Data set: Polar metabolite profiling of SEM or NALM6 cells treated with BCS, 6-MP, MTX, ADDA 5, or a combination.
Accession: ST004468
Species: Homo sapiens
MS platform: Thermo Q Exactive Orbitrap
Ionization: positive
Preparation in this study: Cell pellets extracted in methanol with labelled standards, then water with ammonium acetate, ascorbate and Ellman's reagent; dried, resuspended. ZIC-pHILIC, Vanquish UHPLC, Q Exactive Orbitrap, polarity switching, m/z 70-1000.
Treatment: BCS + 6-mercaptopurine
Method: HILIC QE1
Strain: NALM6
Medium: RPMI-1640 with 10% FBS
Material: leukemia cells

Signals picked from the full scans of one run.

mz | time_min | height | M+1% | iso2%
90.176 | 1.96 | 1.8e5 | - | -
89.952 | 1.96 | 1.7e5 | - | -
88.287 | 1.96 | 1.3e5 | - | -
718.537 | 1.99 | 9.8e5 | 38 | -
538.519 | 1.99 | 7.6e5 | - | -
84.620 | 1.99 | 7.1e5 | - | -
772.619 | 1.99 | 6.8e5 | 45 | -
466.174 | 1.99 | 6.5e5 | - | -
742.573 | 1.99 | 6.3e5 | 39 | -
764.557 | 1.99 | 5.4e5 | 54 | -
502.040 | 1.99 | 5.2e5 | - | -
692.557 | 1.99 | 4.6e5 | - | -
754.536 | 1.99 | 4.6e5 | - | -
704.521 | 1.99 | 4.4e5 | - | -
449.148 | 1.99 | 4.0e5 | - | -
342.190 | 1.99 | 4.0e5 | - | -
81.393 | 1.99 | 3.9e5 | - | -
860.613 | 1.99 | 3.6e5 | - | -
666.433 | 1.99 | 3.5e5 | - | -
716.522 | 1.99 | 2.9e5 | - | -
85.394 | 1.99 | 2.2e5 | - | -
239.139 | 1.99 | 1.8e5 | - | -
81.618 | 1.99 | 1.8e5 | - | -
85.393 | 1.99 | 1.5e5 | - | -
462.966 | 2.01 | 6.1e5 | - | -
299.161 | 2.01 | 4.7e5 | - | -
453.368 | 2.01 | 4.4e5 | - | -
255.122 | 2.04 | 5.5e5 | - | -
295.190 | 2.04 | 4.6e5 | - | -
536.503 | 2.04 | 3.5e5 | - | -
406.999 | 2.04 | 3.0e5 | - | -
487.098 | 2.04 | 2.1e5 | - | -
193.122 | 2.04 | 2.0e5 | - | -
717.561 | 2.06 | 8.4e5 | - | -
470.068 | 2.06 | 8.3e5 | - | -
380.191 | 2.06 | 8.0e5 | - | -
773.587 | 2.06 | 7.1e5 | - | -
813.681 | 2.06 | 7.0e5 | 53 | -
731.541 | 2.06 | 6.3e5 | - | -
209.117 | 2.06 | 6.2e5 | - | -
392.254 | 2.06 | 6.1e5 | - | -
675.542 | 2.06 | 5.9e5 | - | -
689.558 | 2.06 | 5.4e5 | - | -
81.394 | 2.06 | 5.1e5 | - | -
473.083 | 2.06 | 4.9e5 | - | -
336.325 | 2.06 | 4.6e5 | - | -
312.325 | 2.06 | 4.4e5 | - | -
354.336 | 2.06 | 4.2e5 | - | -
237.112 | 2.06 | 4.2e5 | - | -
804.551 | 2.06 | 4.2e5 | - | -
520.508 | 2.06 | 3.8e5 | - | -
680.522 | 2.06 | 3.8e5 | - | -
84.285 | 2.06 | 3.8e5 | - | -
811.666 | 2.06 | 3.5e5 | - | -
293.174 | 2.06 | 3.5e5 | - | -
78.174 | 2.06 | 3.4e5 | - | -
221.117 | 2.06 | 3.3e5 | - | -
690.541 | 2.06 | 3.1e5 | - | -
862.626 | 2.06 | 3.0e5 | - | -
269.211 | 2.06 | 3.0e5 | - | -
755.540 | 2.06 | 2.9e5 | - | -
740.557 | 2.06 | 2.6e5 | - | -
450.306 | 2.06 | 2.5e5 | - | -
678.469 | 2.06 | 2.5e5 | - | -
267.195 | 2.06 | 2.4e5 | - | -
87.623 | 2.06 | 2.4e5 | - | -
774.634 | 2.06 | 2.4e5 | - | -
457.303 | 2.06 | 2.4e5 | - | -
369.238 | 2.06 | 2.4e5 | - | -
81.506 | 2.06 | 2.3e5 | - | -
78.173 | 2.06 | 2.1e5 | - | -
85.398 | 2.06 | 2.0e5 | - | -
329.005 | 2.09 | 8.8e5 | - | -
327.007 | 2.09 | 8.7e5 | - | -
352.320 | 2.09 | 6.5e5 | - | -
720.551 | 2.09 | 5.9e5 | 40 | -
818.637 | 2.09 | 5.7e5 | - | -
277.200 | 2.09 | 4.8e5 | - | -
272.222 | 2.09 | 4.7e5 | - | -
650.438 | 2.09 | 4.6e5 | - | -
124.123 | 2.09 | 4.4e5 | - | -
159.065 | 2.09 | 4.4e5 | - | -
532.083 | 2.09 | 4.2e5 | - | -
368.264 | 2.09 | 4.0e5 | - | -
526.292 | 2.09 | 4.0e5 | - | -
254.211 | 2.09 | 3.9e5 | - | -
126.093 | 2.09 | 3.6e5 | - | -
294.227 | 2.09 | 3.5e5 | - | -
331.002 | 2.09 | 3.4e5 | - | -
465.343 | 2.09 | 3.1e5 | - | -
291.252 | 2.09 | 2.9e5 | - | -
480.308 | 2.09 | 2.8e5 | - | -
278.094 | 2.09 | 2.7e5 | - | -
528.308 | 2.09 | 2.7e5 | - | -
412.389 | 2.09 | 2.7e5 | - | -
700.571 | 2.09 | 2.5e5 | - | -
785.651 | 2.09 | 1.9e5 | - | -
386.020 | 2.12 | 8.8e5 | - | -
393.158 | 2.12 | 7.7e5 | - | -
393.122 | 2.12 | 7.6e5 | - | -
87.092 | 2.12 | 6.2e5 | - | -
524.335 | 2.12 | 5.9e5 | - | -
550.350 | 2.12 | 5.4e5 | - | -
429.086 | 2.12 | 5.3e5 | - | -
114.037 | 2.12 | 5.0e5 | - | -
485.358 | 2.12 | 4.5e5 | - | -
568.339 | 2.12 | 4.5e5 | - | -
103.086 | 2.12 | 4.5e5 | - | -
332.070 | 2.12 | 4.2e5 | - | -
522.319 | 2.12 | 4.1e5 | - | -
387.192 | 2.12 | 3.8e5 | - | -
401.109 | 2.12 | 3.6e5 | - | -
258.206 | 2.12 | 3.1e5 | - | -
322.295 | 2.12 | 2.4e5 | - | -
251.200 | 2.12 | 2.0e5 | - | -
293.195 | 2.14 | 6.6e5 | - | -
163.097 | 2.14 | 6.6e5 | - | -
126.102 | 2.14 | 5.1e5 | - | -
122.071 | 2.14 | 4.8e5 | - | -
279.180 | 2.14 | 4.6e5 | - | -
112.087 | 2.14 | 4.4e5 | - | -
356.014 | 2.14 | 4.3e5 | - | -
128.118 | 2.14 | 4.1e5 | - | -
76.039 | 2.14 | 3.9e5 | - | -
149.082 | 2.14 | 3.8e5 | - | -
570.354 | 2.14 | 3.5e5 | - | -
195.138 | 2.14 | 3.4e5 | - | -
119.081 | 2.14 | 3.2e5 | - | -
237.184 | 2.14 | 2.2e5 | - | -
425.106 | 2.14 | 2.2e5 | - | -
360.180 | 2.17 | 9.6e5 | - | -
266.172 | 2.17 | 9.1e5 | - | -
309.126 | 2.17 | 7.7e5 | - | -
124.093 | 2.17 | 7.5e5 | - | -
332.149 | 2.17 | 7.4e5 | - | -
118.065 | 2.17 | 7.3e5 | - | -
88.076 | 2.17 | 7.3e5 | - | -
209.153 | 2.17 | 6.9e5 | - | -
546.354 | 2.17 | 5.6e5 | - | -
318.054 | 2.17 | 5.4e5 | - | -
163.148 | 2.17 | 4.8e5 | - | -
208.169 | 2.17 | 4.5e5 | - | -
401.342 | 2.17 | 4.1e5 | - | -
235.154 | 2.17 | 4.1e5 | - | -
101.059 | 2.17 | 3.5e5 | - | -
211.169 | 2.17 | 3.4e5 | - | -
310.222 | 2.17 | 3.4e5 | - | -
428.101 | 2.17 | 3.0e5 | - | -
376.096 | 2.17 | 2.9e5 | - | -
378.169 | 2.17 | 2.8e5 | - | -
113.071 | 2.17 | 2.6e5 | - | -
252.060 | 2.17 | 2.3e5 | - | -
102.091 | 2.17 | 2.2e5 | - | -
295.211 | 2.20 | 8.5e5 | - | -
302.243 | 2.20 | 8.4e5 | - | -
494.323 | 2.20 | 7.6e5 | - | -
536.096 | 2.20 | 6.5e5 | - | -
400.341 | 2.20 | 6.1e5 | - | -
250.062 | 2.20 | 5.5e5 | - | -
269.138 | 2.20 | 5.5e5 | - | -
559.058 | 2.20 | 5.3e5 | - | -
364.149 | 2.20 | 4.2e5 | - | -
167.106 | 2.20 | 4.2e5 | - | -
193.158 | 2.20 | 3.9e5 | - | -
435.042 | 2.20 | 3.3e5 | - | -
512.123 | 2.20 | 3.2e5 | - | -
288.253 | 2.20 | 2.9e5 | - | -
181.122 | 2.20 | 2.7e5 | - | -
276.195 | 2.20 | 2.6e5 | - | -
115.075 | 2.20 | 2.5e5 | - | -
192.138 | 2.22 | 8.7e5 | - | -
476.306 | 2.22 | 8.1e5 | - | -
242.175 | 2.22 | 6.9e5 | - | -
529.047 | 2.22 | 6.2e5 | - | -
236.047 | 2.22 | 6.0e5 | - | -
520.335 | 2.22 | 5.8e5 | - | -
403.070 | 2.22 | 5.3e5 | - | -
214.180 | 2.22 | 5.1e5 | - | -
260.185 | 2.22 | 4.1e5 | - | -
427.095 | 2.22 | 4.1e5 | - | -
626.154 | 2.22 | 3.9e5 | - | -
394.106 | 2.22 | 3.5e5 | - | -
112.075 | 2.22 | 3.3e5 | - | -
113.059 | 2.22 | 2.8e5 | - | -
517.121 | 2.22 | 2.6e5 | - | -
178.122 | 2.22 | 2.4e5 | - | -
374.362 | 2.22 | 2.3e5 | - | -
147.080 | 2.22 | 2.2e5 | - | -
115.050 | 2.22 | 2.1e5 | - | -
368.036 | 2.25 | 9.5e5 | - | -
445.052 | 2.25 | 9.4e5 | - | -
343.295 | 2.25 | 9.1e5 | - | -
216.195 | 2.25 | 8.3e5 | - | -
528.179 | 2.25 | 7.6e5 | - | -
259.118 | 2.25 | 6.6e5 | - | -
258.169 | 2.25 | 5.5e5 | - | -
334.139 | 2.25 | 5.5e5 | - | -
327.145 | 2.25 | 5.1e5 | - | -
325.048 | 2.25 | 5.0e5 | - | -
506.086 | 2.25 | 4.9e5 | - | -
216.159 | 2.25 | 4.9e5 | - | -
223.107 | 2.25 | 4.9e5 | - | -
308.233 | 2.25 | 4.8e5 | - | -
310.110 | 2.25 | 4.8e5 | - | -
302.196 | 2.25 | 4.8e5 | - | -
163.132 | 2.25 | 4.2e5 | - | -
240.159 | 2.25 | 4.2e5 | - | -
643.079 | 2.25 | 3.9e5 | - | -
217.107 | 2.25 | 3.8e5 | - | -
395.995 | 2.25 | 3.8e5 | - | -
228.159 | 2.25 | 3.4e5 | - | -
170.044 | 2.25 | 3.0e5 | - | -
287.232 | 2.25 | 2.8e5 | - | -
413.021 | 2.25 | 2.0e5 | - | -
421.135 | 2.28 | 9.6e5 | - | -
419.119 | 2.28 | 8.8e5 | - | -
269.076 | 2.28 | 7.9e5 | - | -
307.092 | 2.28 | 7.0e5 | - | -
358.064 | 2.28 | 5.2e5 | - | -
435.150 | 2.28 | 5.1e5 | - | -
552.091 | 2.28 | 5.0e5 | - | -
239.138 | 2.28 | 4.8e5 | - | -
219.057 | 2.28 | 4.8e5 | - | -
327.200 | 2.28 | 4.1e5 | - | -
305.076 | 2.28 | 3.9e5 | - | -
505.112 | 2.28 | 3.2e5 | - | -
315.145 | 2.28 | 3.0e5 | - | -
303.144 | 2.28 | 2.5e5 | - | -
313.129 | 2.28 | 2.5e5 | - | -
431.036 | 2.30 | 9.5e5 | - | -
283.175 | 2.30 | 9.5e5 | - | -
245.103 | 2.30 | 4.8e5 | - | -
310.103 | 2.30 | 3.7e5 | - | -
449.112 | 2.30 | 3.6e5 | - | -
445.175 | 2.30 | 3.4e5 | - | -
257.076 | 2.33 | 9.1e5 | - | -
311.048 | 2.33 | 8.0e5 | - | -
298.103 | 2.33 | 7.4e5 | - | -
280.092 | 2.33 | 6.6e5 | - | -
493.120 | 2.33 | 5.3e5 | - | -
314.098 | 2.33 | 2.4e5 | - | -
193.143 | 2.36 | 6.2e5 | - | -
351.082 | 2.36 | 5.9e5 | - | -
380.108 | 2.36 | 4.1e5 | - | -
285.134 | 2.36 | 2.8e5 | - | -
239.076 | 2.38 | 8.5e5 | - | -
211.045 | 2.38 | 5.8e5 | - | -
369.351 | 2.38 | 3.5e5 | - | -
218.092 | 2.38 | 3.3e5 | - | -
238.968 | 2.38 | 3.2e5 | - | -
239.046 | 2.38 | 3.2e5 | - | -
304.129 | 2.38 | 3.1e5 | - | -
277.043 | 2.38 | 3.1e5 | - | -
172.133 | 2.38 | 2.8e5 | - | -
387.129 | 2.38 | 2.7e5 | - | -
437.166 | 2.38 | 2.5e5 | - | -
99.055 | 2.38 | 2.3e5 | - | -
299.003 | 2.38 | 2.2e5 | - | -
256.175 | 2.41 | 9.2e5 | - | -
270.102 | 2.41 | 8.4e5 | - | -
307.187 | 2.41 | 6.9e5 | - | -
171.112 | 2.41 | 6.5e5 | - | -
147.055 | 2.41 | 6.2e5 | - | -
364.059 | 2.41 | 5.9e5 | - | -
363.079 | 2.41 | 5.3e5 | - | -
369.038 | 2.41 | 5.0e5 | - | -
230.092 | 2.41 | 3.8e5 | - | -
404.156 | 2.41 | 3.5e5 | - | -
263.102 | 2.41 | 3.3e5 | - | -
180.101 | 2.41 | 3.2e5 | - | -
543.066 | 2.41 | 3.1e5 | - | -
192.113 | 2.41 | 3.1e5 | - | -
478.091 | 2.44 | 8.8e5 | - | -
264.097 | 2.44 | 8.0e5 | - | -
231.123 | 2.44 | 7.9e5 | - | -
261.086 | 2.44 | 7.2e5 | - | -
358.367 | 2.44 | 7.0e5 | - | -
315.010 | 2.44 | 6.7e5 | - | -
333.155 | 2.44 | 6.3e5 | - | -
150.078 | 2.44 | 5.8e5 | - | -
394.070 | 2.44 | 5.7e5 | - | -
376.059 | 2.44 | 4.7e5 | - | -
409.030 | 2.44 | 4.4e5 | - | -
260.102 | 2.44 | 4.0e5 | - | -
276.097 | 2.44 | 3.6e5 | - | -
293.124 | 2.44 | 3.5e5 | - | -
383.155 | 2.44 | 3.4e5 | - | -
476.075 | 2.44 | 3.2e5 | - | -
502.243 | 2.44 | 3.2e5 | - | -
253.118 | 2.44 | 3.0e5 | - | -
818.602 | 2.44 | 2.9e5 | - | -
537.191 | 2.44 | 2.8e5 | - | -
351.129 | 2.44 | 2.6e5 | - | -
330.336 | 2.44 | 2.5e5 | - | -
612.119 | 2.44 | 2.3e5 | - | -
319.102 | 2.44 | 2.1e5 | - | -
445.080 | 2.44 | 1.9e5 | - | -
355.172 | 2.46 | 3.6e5 | - | -
306.108 | 2.46 | 2.9e5 | - | -
742.573 | 2.46 | 2.3e5 | - | -
234.087 | 2.46 | 2.1e5 | - | -
380.144 | 2.46 | 2.0e5 | - | -
220.071 | 2.49 | 6.6e5 | - | -
309.108 | 2.49 | 6.3e5 | - | -
290.113 | 2.49 | 3.1e5 | - | -
142.122 | 2.49 | 2.1e5 | - | -
239.102 | 2.52 | 9.0e5 | - | -
196.096 | 2.52 | 8.7e5 | - | -
404.031 | 2.52 | 8.5e5 | - | -
294.108 | 2.52 | 7.5e5 | - | -
395.054 | 2.52 | 7.3e5 | - | -
233.091 | 2.52 | 6.5e5 | - | -
343.077 | 2.52 | 4.7e5 | - | -
174.148 | 2.52 | 4.4e5 | - | -
255.097 | 2.52 | 3.9e5 | - | -
235.107 | 2.52 | 3.8e5 | - | -
158.096 | 2.52 | 3.4e5 | - | -
299.087 | 2.52 | 3.4e5 | - | -
288.289 | 2.52 | 2.7e5 | - | -
420.085 | 2.52 | 2.6e5 | - | -
320.123 | 2.52 | 2.4e5 | - | -
378.129 | 2.52 | 2.2e5 | - | -
470.049 | 2.52 | 2.2e5 | - | -
128.070 | 2.52 | 2.1e5 | - | -
220.108 | 2.54 | 7.1e5 | - | -
277.081 | 2.54 | 6.7e5 | - | -
76.039 | 2.54 | 5.7e5 | - | -
152.070 | 2.54 | 4.7e5 | - | -
115.050 | 2.54 | 3.9e5 | - | -
219.087 | 2.54 | 3.2e5 | - | -
200.055 | 2.54 | 3.2e5 | - | -
321.119 | 2.54 | 3.2e5 | - | -
177.112 | 2.54 | 2.9e5 | - | -
274.273 | 2.54 | 2.7e5 | - | -
352.059 | 2.54 | 2.7e5 | - | -
148.087 | 2.54 | 2.6e5 | - | -
181.097 | 2.57 | 6.6e5 | - | -
393.069 | 2.57 | 6.4e5 | - | -
349.150 | 2.57 | 6.3e5 | - | -
222.087 | 2.57 | 6.0e5 | - | -
212.149 | 2.57 | 5.9e5 | - | -
311.087 | 2.57 | 5.4e5 | - | -
261.048 | 2.57 | 5.0e5 | - | -
208.016 | 2.57 | 3.4e5 | - | -
240.180 | 2.57 | 3.3e5 | - | -
413.166 | 2.57 | 2.7e5 | - | -
356.036 | 2.57 | 2.6e5 | - | -
359.371 | 2.57 | 2.4e5 | - | -
163.050 | 2.57 | 2.2e5 | - | -
114.055 | 2.57 | 1.8e5 | - | -
156.065 | 2.60 | 4.4e5 | - | -
270.108 | 2.60 | 2.9e5 | - | -
233.103 | 2.60 | 2.8e5 | - | -
124.076 | 2.60 | 2.7e5 | - | -
167.087 | 2.62 | 7.8e5 | - | -
87.092 | 2.62 | 5.7e5 | - | -
209.092 | 2.62 | 4.0e5 | - | -
548.061 | 2.62 | 3.7e5 | - | -
475.073 | 2.62 | 3.6e5 | - | -
162.055 | 2.62 | 3.6e5 | - | -
540.134 | 2.62 | 2.5e5 | - | -
736.575 | 2.62 | 1.9e5 | - | -
378.169 | 2.62 | 1.8e5 | - | -
238.118 | 2.65 | 7.8e5 | - | -
221.092 | 2.65 | 7.4e5 | - | -
249.087 | 2.65 | 7.2e5 | - | -
178.061 | 2.65 | 6.3e5 | - | -
135.055 | 2.65 | 6.0e5 | - | -
211.107 | 2.65 | 6.0e5 | - | -
341.117 | 2.65 | 5.3e5 | - | -
413.126 | 2.65 | 5.3e5 | - | -
170.117 | 2.65 | 4.6e5 | - | -
350.098 | 2.65 | 4.4e5 | - | -
277.129 | 2.65 | 4.4e5 | - | -
408.140 | 2.65 | 4.2e5 | - | -
193.078 | 2.65 | 3.9e5 | - | -
271.055 | 2.65 | 3.6e5 | - | -
559.058 | 2.65 | 3.6e5 | - | -
191.081 | 2.65 | 3.5e5 | - | -
339.129 | 2.65 | 3.1e5 | - | -
361.150 | 2.65 | 3.1e5 | - | -
221.169 | 2.65 | 2.9e5 | - | -
75.100 | 2.65 | 2.4e5 | - | -
525.100 | 2.65 | 2.4e5 | - | -
226.082 | 2.65 | 2.3e5 | - | -
379.160 | 2.65 | 2.1e5 | - | -
201.087 | 2.68 | 8.5e5 | - | -
221.055 | 2.68 | 7.8e5 | - | -
340.145 | 2.68 | 6.1e5 | - | -
167.023 | 2.68 | 5.0e5 | - | -
103.086 | 2.68 | 4.6e5 | - | -
284.124 | 2.68 | 4.5e5 | - | -
237.087 | 2.68 | 4.2e5 | - | -
119.060 | 2.68 | 3.9e5 | - | -
192.076 | 2.68 | 3.4e5 | - | -
217.108 | 2.68 | 3.2e5 | - | -
160.075 | 2.68 | 2.4e5 | - | -
771.569 | 2.68 | 2.0e5 | - | -
87.399 | 2.68 | 1.8e5 | - | -
117.102 | 2.70 | 1.9e5 | - | -
